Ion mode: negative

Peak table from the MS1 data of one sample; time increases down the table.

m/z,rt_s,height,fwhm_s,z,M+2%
160.894,155,7.1e0,3,-,-
470.944,156,1.5e1,4,-,-
162.889,156,6.2e0,5,-,-
342.064,156,4.1e1,2,-,-
116.929,156,1.8e1,6,-,-
103.919,156,8.1e0,5,-,-
117.925,156,3.2e0,5,-,-
434.010,157,3.3e1,3,-,-
102.951,157,1.3e1,6,-,-
114.052,157,1.2e1,7,-,-
152.008,159,4.8e1,4,-,-
439.932,159,4.3e1,3,-,-
341.095,159,2.6e1,5,-,-
720.026,160,4.4e1,2,-,-
109.027,160,2.0e1,2,-,-
663.064,160,1.9e1,2,-,-
431.984,160,1.6e1,6,-,-
437.006,160,5.1e0,4,-,-
547.077,160,4.1e0,3,-,-
403.045,160,4.3e1,4,-,-
388.033,160,2.7e1,6,-,-
441.922,160,2.4e1,3,-,-
154.017,160,1.0e1,2,-,-
229.015,160,5.1e0,4,-,-
115.036,161,1.1e1,3,-,-
118.990,161,4.1e0,4,-,-
833.287,162,2.4e1,4,-,-
183.014,162,2.3e1,7,-,-
116.923,163,1.9e1,8,-,-
727.183,163,5.1e1,3,-,-
103.922,163,9.1e0,5,-,-
162.896,163,7.1e0,5,-,-
1049.284,165,1.4e1,7,-,-
145.932,165,5.1e0,5,-,-
279.954,165,3.5e1,4,-,-
239.958,165,6.1e0,4,-,-
295.998,166,2.5e1,4,-,-
388.032,167,2.4e1,9,-,-
611.149,167,2.0e1,3,-,-
722.202,167,1.5e1,4,-,-
506.084,167,1.2e1,4,-,-
105.933,168,3.0e0,6,-,-
128.929,168,6.1e0,4,-,-
611.133,169,1.6e1,4,-,-
103.918,169,6.1e0,5,-,-
137.007,170,4.6e1,26,-,-
383.941,170,4.2e1,4,-,-
134.988,171,9.1e0,3,-,-
115.918,171,5.1e0,4,-,-
105.933,171,3.0e0,6,-,-
161.042,172,6.1e0,6,-,-
546.066,172,1.2e1,2,-,-
197.039,173,4.7e1,3,-,-
118.997,173,6.1e0,6,-,-
113.020,173,5.1e0,5,-,-
358.022,173,5.9e0,5,-,-
101.022,174,5.1e0,4,-,-
103.923,174,8.1e0,4,-,-
493.055,175,3.1e1,4,-,-
183.012,175,2.4e1,9,-,-
463.045,176,4.8e1,4,-,-
447.108,177,1.5e1,3,-,-
229.019,178,7.7e0,3,-,-
145.047,178,7.1e0,3,-,-
274.989,178,4.7e1,3,-,-
798.082,178,3.7e1,2,-,-
248.848,178,3.0e1,3,-,-
438.969,179,4.2e1,4,-,-
775.109,179,3.3e1,3,-,-
422.044,179,3.2e1,2,-,-
480.966,179,2.6e1,3,-,-
152.893,179,2.4e1,4,-,-
359.013,179,2.2e1,2,-,-
184.862,179,8.1e0,3,-,-
611.102,179,7.7e0,5,-,-
296.936,180,2.0e1,2,-,-
117.931,180,9.1e0,3,-,-
162.983,182,1.2e1,4,-,-
385.114,182,1.0e1,3,-,-
429.133,182,2.8e1,4,-,-
134.985,183,1.0e1,8,-,-
132.869,184,4.1e0,3,-,-
137.006,185,5.2e1,10,-,-
115.917,185,6.0e0,5,-,-
112.984,185,5.1e0,4,-,-
118.989,185,3.0e0,3,-,-
146.938,186,9.0e0,4,-,-
443.027,187,1.5e1,3,-,-
489.997,187,2.0e1,3,-,-
510.932,187,7.1e0,3,-,-
306.076,188,4.5e1,4,-,-
152.897,188,2.8e1,2,-,-
388.035,188,2.2e1,4,-,-
115.922,188,7.6e0,7,-,-
500.003,188,2.9e1,3,-,-
259.008,188,2.4e1,3,-,-
374.041,189,1.3e1,3,-,-
114.949,190,4.1e0,3,-,-
341.097,190,1.7e1,6,-,-
101.023,190,1.1e1,4,-,-
